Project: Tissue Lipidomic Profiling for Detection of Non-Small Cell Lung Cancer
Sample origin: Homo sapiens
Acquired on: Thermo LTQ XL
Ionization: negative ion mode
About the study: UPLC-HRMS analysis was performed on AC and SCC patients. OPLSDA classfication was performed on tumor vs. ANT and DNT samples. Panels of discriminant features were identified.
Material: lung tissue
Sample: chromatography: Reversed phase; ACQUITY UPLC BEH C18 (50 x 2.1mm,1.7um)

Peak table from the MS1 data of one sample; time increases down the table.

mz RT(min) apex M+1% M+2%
181.0704 2.12 1.8e5 - -
593.4778 2.12 1.8e5 - -
248.9597 2.12 1.6e5 - -
423.3474 2.12 1.6e5 - -
853.5162 2.12 1.5e5 - -
467.3731 2.12 1.5e5 - -
790.4627 2.12 1.5e5 - -
660.4229 2.12 1.5e5 - -
509.3285 2.12 1.5e5 - -
221.1536 2.12 1.5e5 - -
613.3615 2.12 1.5e5 - -
534.3564 2.12 1.4e5 - -
744.4804 2.12 1.4e5 - -
840.5011 2.12 1.4e5 - -
730.4654 2.12 1.3e5 - -
459.3257 2.12 1.3e5 - -
517.3883 2.12 1.3e5 - -
782.4957 2.12 1.2e5 - -
696.4227 2.12 1.2e5 - -
519.4040 2.12 1.2e5 - -
337.2048 2.12 1.2e5 - -
313.2378 2.12 1.1e5 - -
884.5270 2.12 1.0e5 - -
353.2691 2.12 8.6e4 - -
815.4903 2.12 8.6e4 - -
616.3609 2.12 8.3e4 - -
139.0133 2.12 7.9e4 - -
481.3524 2.12 7.3e4 - -
609.3960 2.12 7.0e4 - -
163.0246 2.12 6.6e4 - -
850.5442 2.14 5.3e5 55 -
652.3971 2.14 5.2e5 43 -
281.2478 2.14 4.5e5 - -
478.3288 2.14 4.5e5 35 -
473.3626 2.14 3.2e5 49 -
433.3311 2.14 2.5e5 - -
242.1752 2.14 2.2e5 - -
161.0440 2.14 2.2e5 - -
477.3033 2.14 1.9e5 - -
752.4851 2.14 1.8e5 - -
682.4078 2.14 1.7e5 - -
678.4346 2.14 1.7e5 - -
746.4959 2.14 1.6e5 - -
833.4941 2.14 1.6e5 - -
367.2633 2.14 1.6e5 - -
313.2742 2.14 1.5e5 - -
126.0010 2.14 1.4e5 - -
217.0473 2.14 1.4e5 - -
119.0235 2.14 1.4e5 - -
537.4147 2.14 1.3e5 - -
527.3574 2.14 1.2e5 - -
456.1284 2.14 1.1e5 - -
321.2192 2.14 1.1e5 - -
542.3782 2.14 1.1e5 - -
712.4181 2.14 1.0e5 - -
566.3466 2.14 9.8e4 - -
860.5269 2.14 8.9e4 - -
653.3000 2.14 8.6e4 - -
754.4655 2.14 8.6e4 - -
754.5017 2.14 8.4e4 - -
135.0185 2.14 7.7e4 - -
842.5173 2.14 6.8e4 - -
774.4927 2.16 3.1e5 - -
733.3354 2.16 2.2e5 - -
684.4230 2.16 2.2e5 - -
471.3319 2.16 2.1e5 - -
459.1281 2.16 1.8e5 - -
930.5794 2.16 1.5e5 - -
743.3635 2.16 1.4e5 - -
381.1730 2.16 1.4e5 - -
694.4069 2.16 1.2e5 - -
764.4485 2.16 1.1e5 - -
882.5477 2.16 1.0e5 - -
573.4517 2.16 8.2e4 - -
169.0142 2.18 2.5e5 - -
488.3398 2.18 2.1e5 - -
462.3245 2.18 1.3e5 - -
152.0087 2.18 1.2e5 - -
122.0231 2.18 1.0e5 - -
103.0384 2.18 9.1e4 - -
123.0071 2.18 9.0e4 - -
252.0726 2.18 8.5e4 - -
129.0541 2.18 7.2e4 - -
835.5104 2.20 1.8e5 - -
259.0217 2.20 1.3e5 - -
100.9319 2.20 1.1e5 - -
161.9930 2.20 9.3e4 - -
196.0095 2.20 7.2e4 - -
116.3264 2.21 4.7e5 - -
191.0185 2.21 3.5e5 - -
116.5772 2.21 1.3e5 - -
465.5735 2.21 1.2e5 - -
954.5986 2.21 1.1e5 - -
176.9608 2.21 1.0e5 - -
256.9543 2.21 9.8e4 - -
608.3607 2.21 8.5e4 - -
965.5217 2.21 7.5e4 - -
187.9406 2.23 3.4e5 - -
533.2900 2.23 2.9e5 38 -
577.3308 2.23 2.8e5 - -
207.9988 2.23 1.8e5 - -
647.3814 2.23 1.8e5 - -
931.6148 2.23 1.6e5 - -
759.4799 2.23 1.6e5 - -
465.0268 2.23 1.4e5 - -
151.0134 2.23 1.4e5 - -
353.1996 2.23 1.2e5 - -
886.5435 2.23 1.2e5 - -
151.9974 2.23 1.2e5 - -
806.5216 2.23 1.1e5 - -
236.0952 2.23 1.1e5 - -
227.0198 2.23 1.0e5 - -
425.0804 2.23 8.0e4 - -
860.5634 2.25 4.3e5 61 -
508.3389 2.25 4.2e5 - -
843.4988 2.25 3.4e5 - -
876.5594 2.25 2.7e5 56 -
655.4193 2.25 2.3e5 - -
266.1506 2.25 1.6e5 - -
135.9694 2.25 1.4e5 - -
861.5106 2.25 1.3e5 - -
180.9720 2.25 8.6e4 - -
168.0037 2.25 7.9e4 - -
145.0491 2.25 7.2e4 - -
206.0197 2.25 6.5e4 - -
787.5108 2.27 4.6e5 - -
967.5696 2.27 2.3e5 68 84
827.5053 2.27 1.8e5 - -
160.0137 2.27 1.4e5 - -
900.5210 2.27 1.2e5 - -
898.5455 2.27 7.3e4 - -
855.5223 2.27 7.2e4 - -
209.8486 2.27 6.1e4 - -
162.0182 2.29 2.8e5 - -
373.0445 2.29 1.3e5 - -
174.8596 2.29 8.4e4 - -
875.5464 2.29 7.9e4 - -
250.1440 2.29 6.7e4 - -
558.3637 2.31 2.9e5 46 -
393.2772 2.31 1.1e5 - -
592.3663 2.31 1.0e5 - -
994.5874 2.31 1.0e5 - -
882.5493 2.31 9.7e4 - -
457.2251 2.31 9.0e4 - -
299.2585 2.31 8.9e4 - -
454.3217 2.31 8.1e4 - -
248.9724 2.31 5.6e4 - -
321.2189 2.31 4.8e4 - -
455.3175 2.33 3.2e5 33 -
172.8289 2.33 2.1e5 - -
821.5163 2.33 1.7e5 - -
463.3094 2.33 1.2e5 - -
848.5246 2.33 1.0e5 - -
761.4954 2.33 9.9e4 - -
653.3007 2.33 9.7e4 - -
641.1061 2.33 9.5e4 - -
159.0298 2.33 9.4e4 - -
529.1803 2.33 9.3e4 - -
535.1801 2.33 9.1e4 - -
239.0587 2.33 7.1e4 - -
212.8482 2.33 6.1e4 - -
239.0155 2.33 5.9e4 - -
550.2809 2.33 5.7e4 - -
913.5071 2.33 5.5e4 - -
214.8502 2.33 3.5e4 - -
170.8318 2.35 3.7e5 - -
168.8348 2.35 2.4e5 - -
134.8931 2.35 2.1e5 - -
174.8275 2.35 1.1e5 - -
146.0345 2.35 8.9e4 - -
746.4968 2.35 8.8e4 60 -
196.9831 2.35 7.3e4 - -
210.8475 2.35 5.4e4 - -
176.8575 2.35 5.4e4 - -
109.9979 2.35 5.0e4 - -
524.2978 2.35 4.8e4 - -
234.0146 2.35 3.8e4 - -
858.5488 2.37 5.2e5 - -
407.3155 2.37 9.3e4 - -
857.5365 2.37 7.1e4 - -
840.5001 2.37 4.6e4 - -
180.8582 2.39 9.9e4 - -
223.0274 2.39 8.4e4 - -
447.0633 2.39 7.1e4 - -
609.3610 2.39 6.4e4 - -
136.8901 2.39 6.1e4 - -
131.0698 2.39 4.7e4 - -
176.8246 2.39 3.5e4 - -
577.3735 2.41 1.9e5 43 -
178.8575 2.41 8.6e4 - -
865.5066 2.41 5.9e4 85 -
182.0176 2.41 4.3e4 - -
231.9990 2.41 3.9e4 - -
150.0011 2.41 3.8e4 - -
1077.5984 2.41 3.6e4 - -
182.8553 2.41 3.3e4 - -
186.1122 2.41 3.0e4 - -
833.5363 2.43 3.5e5 - -
451.3246 2.43 7.8e4 - -
744.4814 2.43 7.0e4 52 -
903.5795 2.43 6.2e4 - -
451.3421 2.43 5.1e4 - -
130.0494 2.45 4.9e4 - -
425.3057 2.45 3.6e4 - -
436.2821 2.45 3.3e4 - -
127.0133 2.45 3.1e4 - -
144.0651 2.45 2.9e4 - -
561.3786 2.47 3.7e5 39 9
678.3628 2.47 1.3e5 38 45
1074.9155 2.47 8.3e4 - -
827.4920 2.47 6.3e4 - -
189.0070 2.47 5.7e4 - -
662.4391 2.47 4.5e4 - -
753.4896 2.47 4.3e4 - -
849.5162 2.47 4.3e4 - -
159.9742 2.47 3.7e4 - -
705.3816 2.49 5.0e4 - -
947.5119 2.49 3.7e4 - -
446.3300 2.51 3.5e5 29 -
859.5522 2.51 2.4e5 - -
758.4967 2.51 1.1e5 29 -
902.5755 2.51 9.8e4 - -
648.4597 2.51 3.5e4 - -
573.4510 2.51 3.2e4 - -
472.3455 2.53 1.8e5 39 -
875.5247 2.53 1.4e5 - -
668.4289 2.53 1.1e5 41 -
893.5362 2.53 6.4e4 - -
834.5111 2.53 5.4e4 - -
784.5125 2.53 4.2e4 - -
151.0246 2.53 3.5e4 - -
468.1350 2.53 2.9e4 - -
782.4967 2.55 5.2e4 - -
919.5747 2.55 3.9e4 - -
913.5067 2.55 3.7e4 - -
151.0386 2.55 3.4e4 - -
582.4128 2.57 6.8e4 - -
539.3579 2.57 5.9e4 - -
900.5621 2.59 1.9e5 51 -
873.5105 2.59 1.2e5 - -
721.3765 2.59 1.1e5 - -
666.4344 2.59 4.8e4 - -
607.3453 2.59 3.8e4 - -
125.8987 2.59 3.6e4 - -
215.9926 2.59 2.8e4 - -
492.3448 2.61 4.6e5 30 -
606.3773 2.61 1.1e5 - -
518.3603 2.61 1.0e5 33 -
121.0391 2.61 7.5e4 - -
144.9903 2.61 4.1e4 - -
147.0287 2.61 3.0e4 - -
581.3665 2.63 2.0e5 32 -
694.3574 2.63 1.2e5 47 43
657.3755 2.63 1.2e5 38 -
891.5210 2.63 1.2e5 54 -
170.0094 2.63 2.9e4 - -
772.3735 2.64 4.4e5 37 13
818.5180 2.64 1.1e5 - -
897.5132 2.64 6.8e4 65 -
579.3596 2.64 6.0e4 - -
132.0473 2.64 5.7e4 - -
180.0146 2.66 6.1e4 - -
567.3662 2.68 8.7e4 - -
722.3795 2.68 4.8e4 - -
145.0855 2.68 2.9e4 - -
145.0392 2.68 2.8e4 - -
634.4445 2.72 7.8e4 43 -
759.4809 2.72 7.4e4 - -
876.5249 2.72 6.4e4 - -
819.5217 2.72 5.1e4 - -
494.3604 2.72 4.6e4 - -
122.0061 2.72 2.8e4 - -
607.3839 2.74 1.9e5 36 -
911.5672 2.74 8.6e4 59 -
109.0391 2.74 6.8e4 - -
327.2898 2.74 6.3e4 - -
932.5182 2.74 3.9e4 - -
135.0014 2.76 4.4e4 - -
149.9818 2.76 2.8e4 - -
636.3742 2.78 1.2e5 40 -
544.3758 2.78 8.6e4 - -
299.9183 2.78 7.5e4 - -
489.2518 2.80 2.3e5 38 -
479.2231 2.80 1.1e5 42 44
118.0395 2.80 4.3e4 - -
559.2155 2.82 1.8e5 30 -
1124.9112 2.82 1.8e5 27 -
1078.9053 2.82 5.7e4 - -
557.2384 2.82 4.2e4 - -
163.9068 2.82 3.8e4 - -
173.0453 2.82 3.0e4 - -
913.5822 2.84 3.8e5 64 -
431.2464 2.84 2.2e5 36 -
118.9910 2.84 4.3e4 - -
646.4438 2.84 4.0e4 - -
573.3187 2.84 3.6e4 - -
923.5034 2.86 7.1e4 59 -
197.9620 2.86 6.2e4 - -
419.2464 2.86 5.4e4 - -
887.5836 2.86 4.2e4 64 -
184.0139 2.86 3.4e4 - -
427.2143 2.86 3.1e4 - -
179.0448 2.86 3.1e4 - -
224.8944 2.88 3.2e4 - -
173.1169 2.88 3.1e4 - -
295.0639 2.90 3.4e4 - -
799.1400 2.92 2.1e5 58 54
726.4276 2.92 7.5e4 - -
142.0395 2.92 5.9e4 - -
186.1123 2.92 3.4e4 - -
162.9810 2.94 6.5e4 - -
721.1461 2.94 4.7e4 - -
248.9596 2.96 4.4e5 - -
313.0779 2.96 4.0e5 - -
149.0081 2.96 2.5e5 - -
387.0967 2.96 1.1e5 38 -
418.3444 2.96 1.1e5 - -
1029.5909 2.96 6.6e4 - -
130.0395 2.96 6.5e4 - -
719.1485 2.96 6.4e4 - -
297.0464 2.96 5.6e4 - -
376.0854 2.96 5.2e4 - -
720.1486 2.96 5.0e4 - -
407.1677 2.96 4.8e4 - -
154.9723 2.96 4.6e4 - -
239.0273 2.96 4.1e4 - -
240.0580 2.96 4.0e4 - -
112.9800 2.96 3.3e4 - -
239.0588 2.98 3.0e5 - -
915.5952 2.98 1.8e5 - -
878.5763 2.98 1.7e5 50 -
166.0392 2.98 1.4e5 - -
314.0774 2.98 6.6e4 - -
315.0747 2.98 5.8e4 - -
917.6046 2.98 3.9e4 - -
146.9645 2.98 3.6e4 - -
163.0023 2.98 3.6e4 - -
223.0274 3.00 1.9e5 - -
725.4241 3.00 1.7e5 - -
978.5950 3.00 8.7e4 70 -
174.8276 3.00 8.4e4 - -
157.0141 3.00 5.0e4 - -
152.9767 3.00 4.7e4 - -
864.5872 3.00 4.4e4 - -
867.5577 3.00 3.4e4 - -
178.9764 3.02 3.3e5 - -
951.5745 3.02 3.0e5 70 56
256.9543 3.02 1.1e5 - -
160.0502 3.02 4.2e4 - -
169.0504 3.02 4.0e4 - -
158.9771 3.02 3.5e4 - -
143.0346 3.02 3.3e4 - -
121.0027 3.04 3.9e5 - -
447.3471 3.04 3.9e5 28 -
383.1888 3.04 2.3e5 30 -
831.5203 3.04 2.0e5 - -
961.6033 3.04 1.3e5 58 -
765.4699 3.04 1.2e5 68 -
187.9406 3.04 1.2e5 - -
839.4854 3.04 1.0e5 54 -
531.3447 3.04 9.9e4 - -
152.0087 3.04 8.8e4 - -
171.0650 3.04 7.5e4 - -
918.5383 3.04 7.5e4 - -
678.4133 3.04 7.1e4 - -
529.3293 3.04 6.9e4 - -
175.0247 3.04 6.5e4 - -
446.3302 3.04 6.3e4 - -
221.1536 3.04 5.7e4 - -
511.3629 3.04 5.3e4 - -
379.3211 3.04 5.1e4 - -
179.0197 3.04 5.0e4 - -
724.4625 3.04 4.8e4 - -
298.0693 3.04 4.8e4 - -
215.0316 3.04 4.7e4 - -
259.1180 3.04 3.9e4 - -
744.4842 3.04 3.7e4 - -
146.9597 3.04 3.6e4 - -
473.3060 3.04 3.4e4 - -
132.0551 3.04 3.2e4 - -
265.1473 3.06 5.4e5 13 -
787.5132 3.06 3.6e5 61 -
803.5067 3.06 3.4e5 66 -
805.5221 3.06 3.0e5 57 29
752.4860 3.06 2.7e5 46 -
810.4923 3.06 2.5e5 - -
759.4819 3.06 2.2e5 56 -
460.3453 3.06 2.1e5 31 -
479.3192 3.06 2.1e5 31 18
789.5262 3.06 1.9e5 - -
459.1429 3.06 1.7e5 - -
465.3376 3.06 1.7e5 42 -
838.5237 3.06 1.7e5 51 -
195.0498 3.06 1.6e5 - -
467.2987 3.06 1.6e5 28 -
294.1782 3.06 1.4e5 - -
460.1448 3.06 1.4e5 - -
595.3850 3.06 1.4e5 - -
503.4098 3.06 1.2e5 - -
325.1836 3.06 9.8e4 - -
